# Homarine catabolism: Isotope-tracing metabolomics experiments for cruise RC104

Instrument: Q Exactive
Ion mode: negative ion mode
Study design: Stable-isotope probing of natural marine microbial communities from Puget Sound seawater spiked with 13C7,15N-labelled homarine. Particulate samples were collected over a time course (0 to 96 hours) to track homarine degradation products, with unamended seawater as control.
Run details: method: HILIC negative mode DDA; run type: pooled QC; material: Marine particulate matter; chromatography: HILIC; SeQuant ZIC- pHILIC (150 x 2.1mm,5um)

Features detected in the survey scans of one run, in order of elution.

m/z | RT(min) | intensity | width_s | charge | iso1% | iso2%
94.0032 | 16.70 | 2.8e4 | 7 | - | - | -
123.0187 | 16.70 | 2.6e4 | 7 | - | - | -
76.9867 | 16.70 | 2.5e4 | 9 | - | - | -
107.0366 | 16.70 | 2.5e4 | 14 | - | - | -
104.0241 | 16.70 | 2.3e4 | 8 | - | - | -
89.0131 | 16.70 | 2.0e4 | 9 | - | - | -
158.0461 | 16.70 | 1.8e4 | 41 | - | - | -
151.0501 | 16.70 | 1.8e4 | 33 | - | - | -
228.0882 | 16.70 | 1.5e4 | 13 | - | - | -
137.0457 | 16.70 | 1.5e4 | 44 | - | - | -
280.9051 | 16.70 | 1.4e4 | 16 | - | - | -
135.0664 | 16.70 | 1.3e4 | 7 | - | - | -
136.9782 | 16.70 | 1.3e4 | 65 | - | - | -
211.9118 | 16.72 | 1.4e4 | 6 | - | - | -
179.0564 | 16.72 | 1.3e4 | 18 | - | - | -
191.0565 | 16.75 | 1.7e4 | 20 | - | - | -
250.9217 | 16.75 | 1.6e4 | 17 | - | - | -
273.9246 | 16.75 | 1.5e4 | 21 | - | - | -
102.9873 | 16.75 | 1.5e4 | 26 | - | - | -
114.9327 | 16.75 | 1.4e4 | 14 | - | - | -
165.0183 | 16.77 | 2.3e4 | 24 | - | - | -
314.8808 | 16.77 | 1.7e4 | 19 | - | - | -
261.9128 | 16.79 | 1.9e4 | 55 | - | - | -
160.9532 | 16.79 | 1.7e4 | 23 | - | - | -
262.9115 | 16.79 | 1.5e4 | 10 | - | - | -
290.9220 | 16.79 | 1.4e4 | 34 | - | - | -
212.0173 | 16.81 | 3.5e4 | 79 | - | - | -
194.9050 | 16.81 | 1.5e4 | 17 | - | - | -
284.2672 | 16.81 | 1.3e4 | 32 | - | - | -
61.0258 | 16.83 | 1.3e4 | 27 | - | - | -
67.0288 | 16.83 | 1.3e4 | 16 | - | - | -
121.0282 | 16.85 | 2.5e4 | 13 | - | - | -
109.0758 | 16.85 | 2.1e4 | 87 | - | - | -
274.9216 | 16.85 | 1.4e4 | 21 | - | - | -
221.9433 | 16.89 | 1.3e4 | 21 | - | - | -
262.9012 | 16.89 | 1.3e4 | 10 | - | - | -
166.9513 | 16.91 | 1.6e4 | 30 | - | - | -
99.9244 | 16.94 | 3.8e4 | 104 | - | - | -
134.9848 | 16.94 | 1.5e4 | 40 | - | - | -
227.0572 | 16.94 | 1.3e4 | 23 | - | - | -
274.9088 | 16.96 | 1.9e4 | 39 | - | - | -
138.0184 | 16.96 | 1.6e4 | 118 | - | - | -
187.9299 | 16.98 | 1.7e4 | 51 | - | - | -
61.0034 | 16.98 | 1.3e4 | 23 | - | - | -
131.0350 | 17.00 | 8.3e4 | 4 | - | - | -
211.2787 | 17.00 | 4.3e4 | 29 | - | - | -
208.9491 | 17.00 | 4.0e4 | 73 | - | - | -
61.0176 | 17.00 | 3.4e4 | 13 | - | - | -
200.0933 | 17.00 | 1.7e4 | 27 | - | - | -
264.9103 | 17.00 | 1.7e4 | 38 | - | - | -
61.1149 | 17.02 | 8.0e4 | 28 | - | - | -
212.8741 | 17.02 | 4.4e4 | 29 | - | - | -
264.4120 | 17.02 | 1.8e4 | 13 | - | - | -
184.0064 | 17.02 | 1.8e4 | 10 | - | - | -
253.9023 | 17.02 | 1.6e4 | 9 | - | - | -
251.4223 | 17.02 | 1.4e4 | 13 | - | - | -
296.8971 | 17.04 | 1.7e4 | 18 | - | - | -
117.9273 | 17.09 | 2.6e4 | 34 | - | - | -
256.2359 | 17.09 | 1.8e4 | 20 | - | - | -
232.9641 | 17.09 | 1.3e4 | 14 | - | - | -
199.1695 | 17.11 | 1.6e4 | 38 | - | - | -
316.9012 | 17.13 | 2.4e4 | 10 | - | - | -
67.0288 | 17.13 | 1.8e4 | 15 | - | - | -
107.0366 | 17.13 | 1.8e4 | 24 | - | - | -
222.9141 | 17.13 | 1.5e4 | 9 | - | - | -
149.0538 | 17.13 | 1.3e4 | 9 | - | - | -
61.0007 | 17.15 | 1.1e5 | 11 | - | - | -
143.9144 | 17.15 | 4.3e4 | 99 | - | - | -
214.9329 | 17.15 | 2.4e4 | 62 | - | - | -
66.0084 | 17.17 | 6.8e4 | 8 | - | - | -
151.0613 | 17.17 | 1.7e4 | 17 | - | - | -
201.0773 | 17.19 | 1.8e4 | 15 | - | - | -
183.0667 | 17.19 | 1.7e4 | 10 | - | - | -
237.1238 | 17.19 | 1.5e4 | 25 | - | - | -
184.0619 | 17.19 | 1.5e4 | 9 | - | - | -
157.0104 | 17.19 | 1.4e4 | 10 | - | - | -
104.0241 | 17.19 | 1.3e4 | 10 | - | - | -
154.0611 | 17.19 | 1.3e4 | 9 | - | - | -
188.0569 | 17.19 | 1.3e4 | 7 | - | - | -
262.9012 | 17.21 | 2.2e4 | 12 | - | - | -
131.0351 | 17.23 | 8.7e4 | 23 | - | - | -
112.9359 | 17.23 | 1.8e4 | 26 | - | - | -
230.1040 | 17.23 | 1.8e4 | 12 | - | - | -
92.9742 | 17.23 | 1.5e4 | 62 | - | - | -
203.0568 | 17.23 | 1.5e4 | 16 | - | - | -
138.9132 | 17.25 | 1.7e4 | 37 | - | - | -
61.0167 | 17.27 | 5.4e4 | 8 | - | - | -
121.0282 | 17.27 | 2.5e4 | 34 | - | - | -
211.9117 | 17.27 | 2.4e4 | 16 | - | - | -
275.8908 | 17.27 | 1.5e4 | 13 | - | - | -
125.8990 | 17.27 | 1.3e4 | 14 | - | - | -
98.9655 | 17.29 | 1.0e5 | 59 | - | - | -
76.9967 | 17.29 | 1.5e4 | 47 | - | - | -
211.7861 | 17.29 | 1.3e4 | 18 | - | - | -
212.2362 | 17.29 | 1.3e4 | 10 | - | - | -
215.0820 | 17.32 | 1.8e4 | 155 | - | - | -
229.9150 | 17.34 | 1.8e4 | 10 | - | - | -
288.9576 | 17.34 | 1.5e4 | 54 | - | - | -
280.9052 | 17.34 | 1.5e4 | 51 | - | - | -
284.2673 | 17.34 | 1.4e4 | 18 | - | - | -
61.1149 | 17.36 | 6.8e4 | 11 | - | - | -
211.2790 | 17.36 | 3.4e4 | 9 | - | - | -
116.0190 | 17.36 | 1.9e4 | 181 | - | - | -
206.1622 | 17.36 | 1.5e4 | 32 | - | - | -
212.9273 | 17.36 | 1.4e4 | 10 | - | - | -
227.0572 | 17.36 | 1.3e4 | 9 | - | - | -
158.9553 | 17.39 | 1.7e4 | 55 | - | - | -
184.0620 | 17.39 | 1.6e4 | 14 | - | - | -
271.9004 | 17.39 | 1.5e4 | 31 | - | - | -
160.9532 | 17.39 | 1.4e4 | 38 | - | - | -
102.9873 | 17.39 | 1.3e4 | 20 | - | - | -
136.9782 | 17.41 | 1.8e4 | 62 | - | - | -
262.9119 | 17.41 | 1.5e4 | 9 | - | - | -
61.0021 | 17.41 | 1.3e4 | 40 | - | - | -
235.1208 | 17.43 | 1.8e4 | 18 | - | - | -
314.8808 | 17.43 | 1.4e4 | 44 | - | - | -
290.9219 | 17.43 | 1.3e4 | 33 | - | - | -
212.0254 | 17.44 | 1.6e4 | 90 | - | - | -
135.0300 | 17.46 | 2.0e4 | 17 | - | - | -
129.0544 | 17.46 | 1.7e4 | 52 | - | - | -
225.0886 | 17.46 | 1.5e4 | 15 | - | - | -
205.0726 | 17.46 | 1.5e4 | 11 | - | - | -
179.0565 | 17.46 | 1.5e4 | 10 | - | - | -
203.0929 | 17.46 | 1.3e4 | 29 | - | - | -
156.9384 | 17.49 | 1.7e4 | 77 | - | - | -
220.9158 | 17.51 | 1.5e4 | 20 | - | - | -
274.9215 | 17.51 | 1.4e4 | 31 | - | - | -
180.0768 | 17.53 | 1.5e4 | 20 | - | - | -
61.1150 | 17.55 | 7.4e4 | 11 | - | - | -
92.9660 | 17.55 | 2.1e4 | 23 | - | - | -
67.0288 | 17.58 | 1.7e4 | 45 | - | - | -
255.9227 | 17.58 | 1.3e4 | 29 | - | - | -
61.0009 | 17.60 | 5.8e4 | 10 | - | - | -
61.0166 | 17.60 | 4.6e4 | 10 | - | - | -
232.9236 | 17.60 | 2.3e4 | 32 | - | - | -
85.0393 | 17.60 | 1.3e4 | 25 | - | - | -
117.0445 | 17.60 | 1.3e4 | 13 | - | - | -
245.9134 | 17.62 | 2.1e4 | 89 | - | - | -
129.0293 | 17.62 | 1.5e4 | 6 | - | - | -
208.9406 | 17.62 | 1.3e4 | 17 | - | - | -
131.0350 | 17.65 | 8.4e4 | 5 | - | - | -
61.0167 | 17.66 | 4.0e4 | 13 | - | - | -
262.9012 | 17.66 | 2.2e4 | 20 | - | - | -
232.9640 | 17.66 | 1.4e4 | 14 | - | - | -
212.0545 | 17.68 | 9.7e4 | 8 | - | - | -
118.0034 | 17.68 | 1.7e4 | 35 | - | - | -
167.0563 | 17.68 | 1.3e4 | 16 | - | - | -
158.0461 | 17.70 | 1.6e4 | 105 | - | - | -
176.0456 | 17.70 | 1.6e4 | 23 | - | - | -
97.0030 | 17.70 | 1.3e4 | 12 | - | - | -
233.9338 | 17.70 | 1.3e4 | 10 | - | - | -
116.0241 | 17.73 | 4.9e4 | 16 | - | - | -
144.0555 | 17.73 | 4.8e4 | 27 | - | - | -
190.0725 | 17.73 | 2.5e4 | 36 | - | - | -
61.1153 | 17.73 | 2.4e4 | 12 | - | - | -
193.0723 | 17.73 | 2.2e4 | 12 | - | - | -
201.0773 | 17.73 | 2.1e4 | 33 | - | - | -
135.0188 | 17.73 | 2.0e4 | 27 | - | - | -
205.0725 | 17.73 | 1.8e4 | 17 | - | - | -
142.0399 | 17.73 | 1.6e4 | 29 | - | - | -
115.0288 | 17.73 | 1.6e4 | 27 | - | - | -
61.0038 | 17.73 | 1.5e4 | 17 | - | - | -
158.0348 | 17.73 | 1.3e4 | 12 | - | - | -
300.9235 | 17.75 | 1.9e4 | 130 | - | - | -
275.9074 | 17.75 | 1.3e4 | 10 | - | - | -
121.0282 | 17.77 | 3.0e4 | 30 | - | - | -
230.9541 | 17.77 | 1.5e4 | 42 | - | - | -
157.0105 | 17.77 | 1.5e4 | 20 | - | - | -
131.0351 | 17.79 | 1.1e5 | 22 | - | - | -
93.0081 | 17.79 | 5.9e4 | 18 | - | - | -
111.0187 | 17.79 | 5.0e4 | 29 | - | - | -
114.0183 | 17.79 | 4.3e4 | 56 | - | - | -
76.9867 | 17.79 | 2.6e4 | 8 | - | - | -
104.0240 | 17.79 | 2.5e4 | 22 | - | - | -
76.0026 | 17.79 | 1.9e4 | 13 | - | - | -
128.0340 | 17.79 | 1.6e4 | 115 | - | - | -
262.4131 | 17.79 | 1.5e4 | 9 | - | - | -
107.0237 | 17.82 | 9.9e4 | 43 | - | - | -
150.0662 | 17.82 | 9.3e4 | 66 | - | - | -
133.0507 | 17.82 | 9.1e4 | 31 | - | - | -
108.0190 | 17.82 | 7.0e4 | 9 | - | - | -
149.0457 | 17.82 | 5.0e4 | 27 | - | - | -
146.0712 | 17.82 | 3.7e4 | 28 | - | - | -
94.0033 | 17.82 | 3.1e4 | 8 | - | - | -
191.0565 | 17.82 | 2.2e4 | 60 | - | - | -
179.0564 | 17.82 | 2.1e4 | 34 | - | - | -
147.0300 | 17.82 | 1.9e4 | 23 | - | - | -
137.0456 | 17.82 | 1.7e4 | 63 | - | - | -
116.0340 | 17.82 | 1.3e4 | 11 | - | - | -
94.0397 | 17.82 | 1.3e4 | 21 | - | - | -
149.0539 | 17.82 | 1.3e4 | 18 | - | - | -
75.0074 | 17.84 | 6.1e4 | 73 | - | - | -
194.9692 | 17.84 | 1.4e4 | 83 | - | - | -
61.1149 | 17.86 | 8.8e4 | 10 | - | - | -
116.9582 | 17.86 | 1.8e4 | 44 | - | - | -
229.9150 | 17.86 | 1.5e4 | 29 | - | - | -
152.9165 | 17.86 | 1.3e4 | 48 | - | - | -
214.0807 | 17.88 | 1.1e5 | 9 | - | - | -
214.9330 | 17.88 | 3.2e4 | 66 | - | - | -
264.9426 | 17.88 | 2.2e4 | 98 | - | - | -
274.9215 | 17.88 | 1.6e4 | 14 | - | - | -
184.0065 | 17.88 | 1.5e4 | 46 | - | - | -
61.0167 | 17.90 | 4.3e4 | 13 | - | - | -
264.4118 | 17.90 | 1.9e4 | 55 | - | - | -
158.9552 | 17.90 | 1.7e4 | 16 | - | - | -
275.4091 | 17.94 | 1.6e4 | 10 | - | - | -
116.9272 | 17.96 | 5.4e4 | 56 | - | - | -
258.9437 | 17.96 | 2.3e4 | 13 | - | - | -
200.0933 | 17.96 | 1.8e4 | 20 | - | - | -
193.0722 | 17.96 | 1.6e4 | 16 | - | - | -
326.8749 | 17.96 | 1.5e4 | 18 | - | - | -
61.9982 | 17.96 | 1.4e4 | 8 | - | - | -
179.9411 | 17.96 | 1.3e4 | 11 | - | - | -
61.0007 | 17.99 | 9.6e4 | 8 | - | - | -
61.1149 | 17.99 | 7.9e4 | 20 | - | - | -
212.1325 | 17.99 | 2.6e4 | 10 | - | - | -
205.0726 | 17.99 | 1.5e4 | 26 | - | - | -
242.9213 | 17.99 | 1.4e4 | 13 | - | - | -
61.0167 | 18.01 | 4.7e4 | 13 | - | - | -
162.0774 | 18.01 | 2.0e4 | 22 | - | - | -
146.0542 | 18.01 | 1.7e4 | 27 | - | - | -
228.0883 | 18.01 | 1.6e4 | 49 | - | - | -
176.0569 | 18.01 | 1.3e4 | 8 | - | - | -
214.0805 | 18.03 | 1.2e5 | 10 | - | - | -
271.9002 | 18.03 | 2.2e4 | 17 | - | - | -
199.9375 | 18.03 | 2.1e4 | 17 | - | - | -
198.9553 | 18.05 | 4.0e4 | 419 | - | - | -
63.9912 | 18.05 | 1.3e4 | 14 | - | - | -
322.9180 | 18.07 | 1.5e4 | 20 | - | - | -
116.0340 | 18.07 | 1.4e4 | 10 | - | - | -
206.1622 | 18.07 | 1.3e4 | 41 | - | - | -
174.0775 | 18.07 | 1.3e4 | 38 | - | - | -
250.9217 | 18.09 | 2.0e4 | 58 | - | - | -
314.8806 | 18.09 | 1.6e4 | 12 | - | - | -
128.0340 | 18.09 | 1.3e4 | 17 | - | - | -
158.0713 | 18.11 | 1.4e4 | 25 | - | - | -
117.0907 | 18.11 | 1.3e4 | 23 | - | - | -
256.9462 | 18.14 | 5.1e4 | 351 | - | - | -
190.9178 | 18.14 | 3.1e4 | 63 | - | - | -
157.0105 | 18.14 | 1.6e4 | 16 | - | - | -
61.0022 | 18.16 | 1.8e4 | 46 | - | - | -
208.9491 | 18.18 | 3.9e4 | 107 | - | - | -
94.0397 | 18.18 | 1.5e4 | 38 | - | - | -
92.9743 | 18.18 | 1.5e4 | 22 | - | - | -
318.8860 | 18.18 | 1.4e4 | 16 | - | - | -
263.9114 | 18.21 | 2.7e4 | 29 | - | - | -
174.0775 | 18.21 | 1.4e4 | 34 | - | - | -
212.1324 | 18.22 | 2.8e4 | 7 | - | - | -
280.9051 | 18.22 | 1.9e4 | 23 | - | - | -
304.8862 | 18.22 | 1.4e4 | 10 | - | - | -
61.0168 | 18.24 | 5.9e4 | 6 | - | - | -
138.0185 | 18.24 | 2.1e4 | 35 | - | - | -
212.2366 | 18.24 | 1.8e4 | 64 | - | - | -
262.9115 | 18.24 | 1.7e4 | 7 | - | - | -
152.9537 | 18.24 | 1.3e4 | 17 | - | - | -
75.0074 | 18.26 | 5.7e4 | 11 | - | - | -
264.9103 | 18.28 | 1.5e4 | 15 | - | - | -
296.8972 | 18.28 | 1.4e4 | 18 | - | - | -
293.1756 | 18.28 | 1.3e4 | 46 | - | - | -
121.0281 | 18.30 | 2.5e4 | 9 | - | - | -
105.9346 | 18.30 | 2.2e4 | 57 | - | - | -
138.9132 | 18.30 | 1.3e4 | 18 | - | - | -
61.1149 | 18.33 | 9.6e4 | 7 | - | - | -
121.0507 | 18.33 | 9.2e4 | 48 | - | - | -
157.0509 | 18.33 | 7.2e4 | 13 | - | - | -
212.8741 | 18.33 | 5.2e4 | 30 | - | - | -
211.2787 | 18.33 | 5.0e4 | 22 | - | - | -
186.0775 | 18.33 | 4.9e4 | 17 | - | - | -
189.0773 | 18.33 | 4.8e4 | 11 | - | - | -
207.9523 | 18.33 | 4.1e4 | 136 | - | - | -
119.0238 | 18.33 | 3.6e4 | 13 | - | - | -
274.9088 | 18.33 | 2.5e4 | 47 | - | - | -
270.0654 | 18.33 | 2.2e4 | 69 | - | - | -
147.0301 | 18.33 | 1.7e4 | 14 | - | - | -
228.0882 | 18.33 | 1.6e4 | 8 | - | - | -
237.1238 | 18.33 | 1.4e4 | 56 | - | - | -
203.0930 | 18.33 | 1.3e4 | 21 | - | - | -
131.0351 | 18.35 | 1.0e5 | 20 | - | - | -
93.0081 | 18.35 | 6.7e4 | 12 | - | - | -
164.0455 | 18.35 | 3.2e4 | 46 | - | - | -
172.0618 | 18.35 | 3.1e4 | 20 | - | - | -
156.0556 | 18.35 | 2.2e4 | 11 | - | - | -
191.0931 | 18.35 | 1.9e4 | 46 | - | - | -
160.0618 | 18.35 | 1.8e4 | 84 | - | - | -
185.0825 | 18.35 | 1.7e4 | 11 | - | - | -
253.9023 | 18.35 | 1.6e4 | 16 | - | - | -
76.0026 | 18.35 | 1.4e4 | 13 | - | - | -
137.0537 | 18.35 | 1.4e4 | 15 | - | - | -
265.9093 | 18.35 | 1.4e4 | 14 | - | - | -
61.0362 | 18.37 | 3.0e4 | 11 | - | - | -
116.0340 | 18.37 | 1.5e4 | 34 | - | - | -
212.0174 | 18.39 | 3.8e4 | 29 | - | - | -
123.0187 | 18.39 | 2.5e4 | 13 | - | - | -
133.0395 | 18.41 | 3.3e4 | 38 | - | - | -
146.0964 | 18.41 | 2.3e4 | 15 | - | - | -
274.9217 | 18.41 | 1.8e4 | 46 | - | - | -
212.0255 | 18.41 | 1.6e4 | 11 | - | - | -
115.0288 | 18.41 | 1.4e4 | 11 | - | - | -
141.0293 | 18.41 | 1.4e4 | 7 | - | - | -
141.0002 | 18.43 | 7.8e4 | 29 | - | - | -
235.1208 | 18.43 | 1.8e4 | 46 | - | - | -
112.9980 | 18.43 | 1.3e4 | 10 | - | - | -
121.0282 | 18.45 | 2.2e4 | 9 | - | - | -
145.0971 | 18.45 | 1.8e4 | 46 | - | - | -
61.1149 | 18.47 | 9.6e4 | 13 | - | - | -
61.0360 | 18.47 | 4.3e4 | 11 | - | - | -
212.3615 | 18.47 | 1.4e4 | 14 | - | - | -
113.0343 | 18.49 | 3.9e4 | 29 | - | - | -
117.0194 | 18.49 | 2.6e4 | 7 | - | - | -
127.0500 | 18.49 | 2.3e4 | 75 | - | - | -
61.0022 | 18.49 | 1.7e4 | 52 | - | - | -
204.0881 | 18.49 | 1.6e4 | 33 | - | - | -
212.0254 | 18.49 | 1.4e4 | 30 | - | - | -
176.0456 | 18.49 | 1.3e4 | 13 | - | - | -
61.0164 | 18.51 | 6.3e4 | 7 | - | - | -
212.1309 | 18.51 | 4.0e4 | 36 | - | - | -
160.0506 | 18.51 | 4.0e4 | 7 | - | - | -
61.0257 | 18.51 | 2.5e4 | 30 | - | - | -
118.0033 | 18.51 | 2.2e4 | 7 | - | - | -
211.9115 | 18.51 | 1.9e4 | 16 | - | - | -
122.0711 | 18.51 | 1.9e4 | 26 | - | - | -
262.9012 | 18.51 | 1.8e4 | 19 | - | - | -
61.0038 | 18.51 | 1.4e4 | 8 | - | - | -
61.0080 | 18.51 | 1.4e4 | 18 | - | - | -
158.0714 | 18.51 | 1.3e4 | 6 | - | - | -
242.9216 | 18.54 | 1.9e4 | 20 | - | - | -
128.0340 | 18.54 | 1.7e4 | 56 | - | - | -
135.0347 | 18.54 | 1.3e4 | 24 | - | - | -
126.0296 | 18.56 | 1.6e4 | 27 | - | - | -
316.8936 | 18.56 | 1.4e4 | 10 | - | - | -
157.0107 | 18.56 | 1.3e4 | 24 | - | - | -
129.0293 | 18.56 | 1.3e4 | 22 | - | - | -
141.0002 | 18.58 | 7.3e4 | 100 | - | - | -
155.9993 | 18.58 | 3.2e4 | 18 | - | - | -
212.0263 | 18.58 | 1.4e4 | 13 | - | - | -
91.0207 | 18.60 | 6.2e4 | 220 | - | - | -
65.9972 | 18.60 | 5.1e4 | 43 | - | - | -
147.0301 | 18.60 | 1.9e4 | 14 | - | - | -
255.4128 | 18.60 | 1.8e4 | 13 | - | - | -
304.8860 | 18.60 | 1.7e4 | 21 | - | - | -
61.0030 | 18.60 | 1.5e4 | 22 | - | - | -
61.0050 | 18.60 | 1.5e4 | 10 | - | - | -
132.0293 | 18.60 | 1.4e4 | 12 | - | - | -
221.4442 | 18.60 | 1.3e4 | 10 | - | - | -
314.8806 | 18.62 | 1.4e4 | 49 | - | - | -
232.9237 | 18.64 | 2.1e4 | 40 | - | - | -
232.9642 | 18.64 | 1.4e4 | 26 | - | - | -
254.9226 | 18.64 | 1.3e4 | 23 | - | - | -
76.9867 | 18.66 | 3.3e4 | 14 | - | - | -
104.0240 | 18.66 | 2.8e4 | 20 | - | - | -
188.0568 | 18.66 | 2.6e4 | 14 | - | - | -
151.0614 | 18.66 | 2.2e4 | 35 | - | - | -
76.0026 | 18.66 | 2.1e4 | 15 | - | - | -
79.0288 | 18.66 | 2.0e4 | 15 | - | - | -
162.0774 | 18.66 | 1.8e4 | 16 | - | - | -
141.0293 | 18.66 | 1.8e4 | 35 | - | - | -
200.0933 | 18.66 | 1.8e4 | 47 | - | - | -
180.0769 | 18.66 | 1.7e4 | 10 | - | - | -
316.9009 | 18.66 | 1.5e4 | 10 | - | - | -
117.0445 | 18.66 | 1.4e4 | 15 | - | - | -
134.9851 | 18.66 | 1.3e4 | 16 | - | - | -
108.0442 | 18.66 | 1.3e4 | 33 | - | - | -
171.1381 | 18.69 | 1.6e4 | 106 | - | - | -
256.8902 | 18.71 | 1.4e4 | 9 | - | - | -
135.0188 | 18.71 | 1.3e4 | 13 | - | - | -
117.0908 | 18.71 | 1.3e4 | 37 | - | - | -
150.0298 | 18.73 | 2.5e4 | 18 | - | - | -
187.9299 | 18.73 | 1.6e4 | 12 | - | - | -
298.9030 | 18.73 | 1.3e4 | 23 | - | - | -
166.9512 | 18.75 | 1.9e4 | 11 | - | - | -
275.8909 | 18.75 | 1.6e4 | 10 | - | - | -
265.9095 | 18.78 | 1.6e4 | 24 | - | - | -
205.0725 | 18.78 | 1.4e4 | 21 | - | - | -
220.9158 | 18.80 | 1.7e4 | 59 | - | - | -
284.2672 | 18.80 | 1.5e4 | 18 | - | - | -
206.1622 | 18.80 | 1.4e4 | 13 | - | - | -
191.0565 | 18.81 | 2.7e4 | 16 | - | - | -
164.0819 | 18.81 | 2.1e4 | 55 | - | - | -
176.0456 | 18.81 | 1.5e4 | 13 | - | - | -
253.9022 | 18.83 | 1.4e4 | 26 | - | - | -
229.9149 | 18.85 | 1.8e4 | 15 | - | - | -
322.9181 | 18.85 | 1.7e4 | 50 | - | - | -
184.0065 | 18.85 | 1.6e4 | 29 | - | - | -
237.1238 | 18.85 | 1.3e4 | 19 | - | - | -
211.0665 | 18.85 | 1.3e4 | 14 | - | - | -
61.1149 | 18.88 | 9.1e4 | 27 | - | - | -
211.2792 | 18.88 | 4.1e4 | 7 | - | - | -
61.0255 | 18.90 | 1.9e4 | 59 | - | - | -
157.0106 | 18.90 | 1.7e4 | 8 | - | - | -
264.4118 | 18.90 | 1.6e4 | 25 | - | - | -
179.9411 | 18.90 | 1.5e4 | 39 | - | - | -
192.9626 | 18.92 | 1.3e4 | 34 | - | - | -
121.0282 | 18.95 | 3.1e4 | 28 | - | - | -
300.9236 | 18.95 | 1.6e4 | 38 | - | - | -
264.9105 | 18.95 | 1.5e4 | 22 | - | - | -
99.9244 | 18.95 | 1.3e4 | 22 | - | - | -
212.0175 | 18.97 | 3.5e4 | 38 | - | - | -
212.0254 | 18.97 | 1.6e4 | 36 | - | - | -
194.9692 | 18.97 | 1.4e4 | 40 | - | - | -
61.0007 | 18.99 | 1.1e5 | 6 | - | - | -
